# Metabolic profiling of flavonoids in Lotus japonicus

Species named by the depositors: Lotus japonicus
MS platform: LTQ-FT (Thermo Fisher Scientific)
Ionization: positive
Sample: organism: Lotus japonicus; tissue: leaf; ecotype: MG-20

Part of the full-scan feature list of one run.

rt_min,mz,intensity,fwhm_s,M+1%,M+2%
0.90,376.038,3.1e4,64,-,-
1.21,249.206,2.7e4,62,-,-
1.72,376.038,2.7e4,5,-,-
4.88,333.158,2.9e4,29,-,-
4.94,499.882,2.9e4,15,-,-
4.97,629.840,3.0e4,11,18,-
4.99,515.860,3.9e4,16,-,-
5.00,814.987,5.5e4,8,30,89
5.00,818.981,2.7e4,10,38,39
5.26,816.984,4.8e4,14,38,-
5.29,480.984,2.9e4,12,-,-
5.30,814.987,5.3e4,14,28,-
5.34,515.860,3.5e4,10,-,-
5.34,818.981,2.9e4,11,31,-
5.34,385.902,2.7e4,12,-,-
5.35,296.970,3.3e4,12,-,-
5.37,333.158,3.7e4,20,18,-
5.37,280.993,2.8e4,22,-,-
5.59,287.162,3.5e4,19,15,-
5.67,290.847,7.7e4,5,-,-
5.67,534.700,4.1e4,7,-,-
5.67,448.741,3.7e4,8,-,-
5.69,532.702,5.8e4,7,-,-
5.69,616.664,3.7e4,7,-,-
5.69,526.757,3.6e4,9,-,-
5.69,786.584,3.2e4,6,-,-
5.69,618.662,3.2e4,7,-,-
5.69,784.586,3.1e4,7,-,-
5.69,700.625,3.1e4,7,-,-
5.69,870.545,2.8e4,6,-,-
5.69,702.623,2.7e4,7,-,-
5.71,542.731,1.5e5,6,7,49
5.71,458.770,1.3e5,7,5,46
5.71,374.809,7.7e4,8,-,-
5.71,626.693,7.2e4,6,-,-
5.71,710.654,5.5e4,6,-,-
5.71,794.615,4.2e4,6,-,-
5.71,712.652,4.1e4,6,-,-
5.71,628.691,3.7e4,6,-,-
5.71,292.845,3.0e4,7,-,-
5.71,610.719,2.9e4,8,-,-
5.71,878.576,2.8e4,6,-,-
5.71,376.807,2.8e4,8,-,-
5.74,628.779,1.0e5,5,-,-
5.74,460.857,7.0e4,5,-,-
5.74,544.818,6.5e4,5,-,-
5.74,630.777,5.1e4,5,-,-
5.75,546.904,7.6e4,3,-,-
5.75,376.895,6.6e4,5,-,-
5.75,462.943,6.5e4,3,-,-
5.77,378.982,2.6e5,4,8,20
5.77,548.991,1.8e5,3,12,27
5.77,719.000,1.3e5,3,-,-
5.77,632.953,7.5e4,4,-,-
5.77,720.998,5.3e4,3,-,-
5.77,378.977,3.8e4,4,-,-
5.77,587.931,2.9e4,4,-,-
5.83,1139.650,3.4e4,15,73,28
5.89,399.144,1.2e5,8,17,4
5.95,609.280,5.5e4,14,34,7
6.44,1189.433,3.2e4,10,48,18
6.46,364.171,1.7e5,6,13,1
6.58,360.147,4.0e4,8,-,-
6.62,458.187,3.4e4,5,19,-
6.64,360.150,1.3e5,7,13,3
6.64,381.079,1.0e5,8,14,9
6.64,365.105,8.3e4,8,12,-
6.64,707.221,5.4e4,7,28,5
6.64,810.916,4.9e4,50,-,-
6.64,821.152,2.9e4,9,26,-
6.65,704.213,4.1e4,6,43,-
6.79,263.124,4.1e4,8,10,-
7.09,814.987,4.3e4,23,32,96
7.13,800.266,2.9e4,4,-,-
7.16,664.116,2.8e5,5,21,4
7.16,487.178,3.3e4,3,-,-
7.17,262.128,1.5e5,5,10,-
7.17,340.123,3.3e4,5,-,-
7.25,1123.675,4.6e4,219,69,26
7.46,814.987,8.6e4,61,28,94
7.46,812.989,3.3e4,64,32,-
7.51,818.981,4.3e4,63,-,-
10.98,437.972,4.2e4,35,-,-
11.23,615.035,5.7e4,73,-,-
11.38,816.984,3.1e4,24,-,-
11.44,814.987,3.0e4,24,27,-
11.60,438.980,4.9e4,72,-,-
11.67,407.043,3.5e4,21,14,5
12.89,322.106,5.9e5,10,12,5
12.89,643.206,2.1e5,8,23,10
12.91,681.152,2.8e4,10,-,-
13.26,496.123,1.4e5,11,17,5
13.53,814.987,2.8e4,30,31,-
13.89,814.987,4.1e4,11,30,92
14.55,268.104,1.8e5,8,12,-
15.32,663.172,2.7e4,15,20,14
15.34,641.190,3.9e5,9,21,9
15.34,321.099,1.9e5,10,24,-
15.34,320.595,2.9e4,9,-,-
16.57,390.639,3.8e4,11,7,-
16.59,514.192,9.0e4,8,42,-
16.59,270.095,3.8e4,9,13,-
16.61,522.178,4.7e4,8,40,-
16.61,517.200,3.7e4,9,23,-
16.69,814.987,3.1e4,13,34,97
18.37,552.142,3.4e4,12,20,8
19.16,541.200,1.2e5,14,22,2
19.16,277.139,7.7e4,8,11,-
19.16,519.218,4.6e4,12,24,-
19.18,546.178,5.4e4,12,50,-
19.18,416.625,3.5e4,15,42,-
19.19,538.191,1.4e5,11,37,-
19.21,282.095,8.9e4,15,15,-
19.23,408.639,5.3e4,15,38,-
19.76,260.113,9.8e4,7,-,-
19.76,543.176,2.7e4,23,-,-
19.81,550.175,5.7e4,16,9,-
19.81,563.182,4.0e4,22,29,-
19.81,421.621,3.7e4,19,49,-
19.82,538.191,4.3e5,19,50,-
19.82,519.218,3.0e5,12,23,2
19.82,541.200,2.5e5,18,24,3
19.82,546.178,1.2e5,17,48,-
19.82,416.625,1.1e5,20,41,-
19.82,422.165,9.0e4,13,24,-
19.82,420.622,6.8e4,19,31,-
19.82,519.210,4.0e4,9,17,-
19.82,536.245,3.8e4,20,29,-
19.82,269.096,2.8e4,14,-,-
19.82,551.173,2.7e4,19,77,-
19.84,282.095,2.7e5,19,13,2
19.84,277.139,1.8e5,18,13,-
19.84,260.113,1.4e5,11,12,-
19.85,269.096,2.7e4,14,-,-
19.87,550.677,3.1e4,15,-,-
19.91,408.639,1.4e5,19,37,-
19.93,541.190,2.8e4,6,-,-
22.64,814.987,3.6e4,7,33,93
22.72,757.218,3.4e4,9,33,-
22.80,523.249,3.8e5,11,22,2
22.80,545.231,2.4e5,13,24,3
22.80,550.209,2.2e5,16,51,-
22.80,279.155,1.2e5,10,12,-
22.80,672.783,1.0e5,15,55,-
22.80,419.649,7.7e4,19,36,-
22.80,424.181,7.4e4,11,17,-
22.80,576.161,5.8e4,19,34,12
22.80,555.204,5.7e4,14,60,-
22.80,523.240,4.9e4,11,-,-
22.80,284.107,4.4e4,4,-,-
22.80,540.276,3.8e4,14,26,-
22.80,556.204,3.4e4,15,59,-
22.80,545.221,3.2e4,13,27,-
22.80,550.199,2.9e4,15,49,-
22.80,567.214,2.8e4,18,-,-
22.81,542.223,3.9e5,17,53,-
22.81,554.206,1.1e5,15,47,-
22.83,423.646,3.7e4,17,-,-
22.85,284.110,2.4e5,15,-,-
22.85,411.662,1.1e5,19,46,-
23.04,814.987,3.9e4,9,28,95
23.18,474.173,5.9e4,11,24,-
23.51,814.987,4.1e4,15,36,103
23.92,593.307,3.5e5,13,73,-
23.92,711.968,3.3e5,12,4,-
23.92,711.767,3.1e5,14,8,-
23.92,712.168,2.5e5,12,2,-
23.92,711.567,1.7e5,13,34,-
23.92,593.140,1.6e5,14,20,-
23.92,712.369,1.6e5,12,-,-
23.92,889.206,3.9e4,13,81,-
23.92,376.038,2.7e4,74,-,-
23.93,593.474,3.3e5,13,2,-
23.93,593.809,1.3e5,12,-,-
23.93,508.836,2.7e4,11,-,-
23.95,889.457,7.6e4,12,73,-
23.95,889.708,7.4e4,13,8,-
24.29,635.126,1.1e5,14,-,-
24.29,635.327,6.6e4,13,-,-
24.31,529.273,9.2e4,12,48,-
24.31,634.725,8.9e4,12,-,-
24.31,793.405,6.8e4,11,50,-
24.31,635.527,3.9e4,12,-,-
24.31,793.154,3.9e4,11,112,-
24.32,634.926,1.4e5,12,9,-
24.32,529.106,6.4e4,12,123,-
24.43,773.213,7.0e4,8,33,11
24.75,205.097,4.4e4,4,-,-
24.82,409.187,6.2e4,9,27,-
24.82,205.097,5.8e4,9,16,-
24.83,453.296,5.0e4,12,25,-
25.40,375.092,3.3e4,11,19,-
25.58,718.291,4.6e4,9,36,8
25.58,723.246,3.7e4,9,40,-
26.11,568.296,3.0e4,8,29,-
26.65,476.176,6.1e4,9,22,-
26.86,741.223,9.1e4,8,39,9
26.88,763.205,3.4e4,8,37,10
26.93,378.035,2.9e4,242,-,-
26.98,376.038,2.9e4,80,-,-
27.16,741.223,2.1e5,9,37,8
27.16,763.205,6.6e4,7,37,7
27.53,597.181,7.0e4,11,35,-
27.53,363.140,2.9e4,10,13,-
27.54,376.038,2.8e4,53,-,-
27.63,611.160,7.6e4,8,27,4
27.77,919.270,1.0e5,8,46,12
27.81,773.213,3.0e4,8,43,11
28.37,757.218,4.1e4,10,35,11
28.48,376.038,2.9e4,23,-,-
28.55,943.281,6.9e5,9,44,14
28.55,471.642,6.4e4,8,40,-
28.55,965.264,4.2e4,8,43,15
28.55,471.635,2.8e4,8,44,-
28.60,611.160,8.6e4,9,31,5
28.65,378.035,2.8e4,15,19,-
28.67,845.234,1.1e5,8,37,11
28.67,867.216,6.4e4,7,38,12
28.74,814.987,4.1e4,12,33,96
28.76,759.144,5.2e4,9,32,10
28.76,535.053,3.6e4,9,22,13
28.76,445.161,2.9e4,8,22,-
28.79,856.286,5.4e4,8,47,14
28.87,845.234,8.9e4,9,43,11
28.87,389.601,2.8e4,10,32,-
28.89,378.610,2.0e5,8,-,-
28.89,252.406,4.6e4,6,26,-
28.89,252.407,4.5e4,7,31,-
28.89,252.409,4.4e4,8,31,-
28.89,776.192,4.4e4,8,76,-
28.91,433.113,1.2e5,9,-,-
28.91,456.208,3.4e4,11,19,-
28.91,376.038,3.0e4,30,-,-
29.01,409.183,5.3e4,8,17,-
29.02,404.228,5.9e4,9,21,-
29.07,776.192,9.6e4,11,32,-
29.09,779.200,4.0e5,15,36,9
29.09,595.166,2.5e5,9,28,4
29.09,433.106,3.3e4,9,-,-
29.09,376.038,3.2e4,35,-,-
29.10,757.217,5.6e6,9,31,8
29.10,378.609,5.8e5,9,24,-
29.10,433.113,2.2e5,10,21,2
29.10,378.605,1.8e5,9,39,-
29.10,252.407,1.4e5,8,26,-
29.10,252.406,1.4e5,6,-,-
29.10,973.308,3.9e4,8,49,-
29.10,252.741,2.9e4,9,-,-
29.10,818.982,2.8e4,10,27,29
29.12,814.988,4.4e4,9,33,95
29.12,1154.297,3.4e4,9,145,-
29.12,595.153,2.9e4,9,29,-
29.12,252.740,2.7e4,9,-,-
29.13,252.409,1.5e5,9,25,-
29.13,776.694,6.2e4,11,17,-
29.25,271.188,3.0e4,53,-,-
29.29,573.229,2.9e4,9,28,-
29.37,886.260,3.6e5,8,45,13
29.37,908.242,2.7e5,9,42,12
29.37,443.131,3.2e4,8,40,-
29.37,454.155,3.1e4,8,19,-
29.39,743.202,7.8e4,8,36,7
29.60,573.229,3.2e4,11,28,-
29.69,886.260,5.3e5,8,41,12
29.69,908.242,3.5e5,10,42,12
29.69,443.131,4.6e4,8,39,-
29.69,903.287,3.8e4,8,45,11
29.69,454.155,3.5e4,8,18,-
29.69,454.122,3.0e4,9,42,-
29.77,378.035,3.1e4,72,-,-
29.79,377.145,4.9e4,9,18,-
29.79,928.378,3.0e4,8,-,-
29.79,928.521,3.0e4,10,-,-
29.84,829.239,2.0e5,8,40,11
29.84,851.221,9.3e4,8,40,12
29.85,1221.348,2.9e4,8,63,20
30.01,376.038,2.9e4,32,19,94
30.04,557.197,9.5e4,10,25,4
30.06,829.239,3.6e5,8,40,11
30.06,851.221,1.5e5,9,41,11
30.06,562.153,3.6e4,11,30,-
30.06,414.620,3.0e4,8,37,-
30.20,870.302,5.4e4,7,42,10
30.20,765.221,3.2e4,8,35,9
30.22,379.100,3.0e4,12,21,-
30.35,557.197,1.2e5,11,26,3
30.35,562.153,4.8e4,11,33,-
30.49,843.254,7.6e4,8,41,11
30.49,865.236,4.0e4,8,42,12
30.58,843.218,5.6e4,7,37,11
30.58,870.302,3.2e4,8,42,11
30.68,873.265,4.9e4,14,41,-
30.71,579.170,4.8e4,8,31,6
30.71,862.239,2.8e4,8,38,11
30.88,743.228,3.1e4,9,31,-
30.89,370.171,9.0e4,10,16,-
30.89,375.126,6.9e4,12,18,-
30.94,865.237,7.8e4,10,44,13
30.97,757.218,3.2e4,8,41,-
30.99,406.243,9.0e4,11,24,-
30.99,411.199,6.4e4,9,20,-
31.01,810.915,8.8e4,1269,-,-
31.01,857.234,8.3e4,8,36,9
31.01,879.216,3.6e4,7,42,-
31.01,378.035,3.2e4,55,-,-
31.01,814.987,2.8e4,21,-,-
31.04,595.166,1.6e5,10,29,-
31.06,1475.389,7.7e4,8,70,28
31.06,433.113,7.4e4,19,22,-
31.07,727.207,1.2e6,9,32,8
31.07,749.189,2.2e5,19,34,8
31.07,363.604,1.2e5,8,26,-
31.07,363.601,4.6e4,9,67,-
31.11,843.255,1.5e5,10,41,11
31.24,376.038,3.4e4,105,-,-
31.29,609.145,3.8e4,9,32,-
31.33,741.223,3.5e4,10,37,9
31.43,378.035,3.0e4,22,-,-
31.47,757.218,3.4e4,11,34,6
31.52,843.254,1.6e5,9,42,12
31.52,865.236,7.5e4,9,43,10
31.59,579.170,6.0e4,8,26,-
31.69,557.197,5.1e4,10,24,-
31.78,727.207,4.6e4,8,35,8
31.79,841.239,5.9e4,19,41,9
31.79,863.221,3.8e4,20,-,-
31.86,611.160,8.8e4,9,31,5
31.98,799.228,1.8e5,10,37,10
31.98,821.210,6.8e4,10,40,11
32.02,376.038,3.0e4,19,-,-
32.05,378.035,3.0e4,6,17,7
32.15,557.197,3.6e4,9,26,-
32.24,757.218,1.3e5,8,35,10
32.40,1065.307,5.7e4,8,63,21
32.40,376.038,3.0e4,29,20,-
32.42,1035.296,2.7e4,8,62,15
32.56,271.188,2.8e4,49,17,-
32.94,376.038,3.0e4,14,-,-
32.94,271.188,2.7e4,27,-,-
33.04,467.116,4.0e4,10,18,-
33.07,445.134,8.5e4,13,-,-
33.07,462.161,3.9e4,10,23,-
33.07,1061.274,3.0e4,13,51,-
33.09,376.038,3.9e4,21,-,-
33.13,595.165,7.7e6,10,22,4
33.13,297.583,8.0e5,10,1,-
33.13,1211.305,4.2e5,13,58,23
33.13,297.580,2.6e5,11,28,-
33.13,433.113,2.2e5,10,25,-
33.13,596.157,2.1e5,11,-,-
33.13,814.987,5.2e4,12,33,98
33.13,818.982,3.1e4,12,28,28
33.13,1190.327,3.0e4,11,-,-
33.13,433.106,2.8e4,9,25,-
33.15,757.218,6.2e4,9,38,-
33.15,1208.297,3.5e4,12,110,-
33.16,1211.254,5.1e4,13,61,-
33.16,1251.237,4.6e4,13,-,-
33.16,605.654,3.5e4,14,54,-
33.18,298.085,1.5e5,10,-,-
33.18,1243.242,5.9e4,13,60,37
33.18,1189.324,5.8e4,11,-,-
33.20,617.148,2.6e5,19,29,5
33.20,911.218,5.8e4,13,93,-
33.20,614.139,5.5e4,15,56,-
33.20,1206.350,4.7e4,13,58,25
33.31,271.188,2.9e4,40,15,-
33.38,786.281,8.0e4,9,36,9
33.38,589.191,3.5e4,8,32,-
33.40,791.236,3.1e4,8,41,9
33.41,665.171,3.2e4,9,31,-
33.41,376.038,3.1e4,10,-,-
33.55,376.038,3.0e4,5,-,-
33.86,911.218,6.7e4,16,98,-
33.86,614.139,4.7e4,19,23,-
33.88,1213.312,8.8e4,17,31,8
33.88,1208.799,4.8e4,15,-,-
33.88,1211.254,4.8e4,17,61,22
33.88,1189.324,4.3e4,13,-,-
33.88,1209.300,3.3e4,14,-,-
33.92,595.165,1.1e7,11,22,3
33.92,297.583,1.1e6,11,19,-
33.92,297.580,3.3e5,13,31,-
33.92,596.157,2.9e5,12,-,-
33.92,757.219,8.3e4,8,35,-
33.94,433.113,2.5e5,13,24,-
33.94,814.988,5.7e4,14,32,91
33.96,818.982,3.5e4,13,31,-
33.97,812.991,2.9e4,14,36,-
33.99,1243.242,5.4e4,17,62,-
33.99,1208.297,4.6e4,14,-,-
34.00,378.035,3.5e4,209,-,-
34.00,376.038,3.4e4,36,-,-
34.00,605.654,3.0e4,17,59,-
34.02,1211.305,3.8e5,17,60,-
34.02,617.148,2.2e5,22,31,-
34.02,614.641,3.0e4,18,-,-
34.03,813.244,5.7e4,8,42,12
34.03,1251.237,3.7e4,17,73,-
34.03,912.222,3.3e4,16,21,-
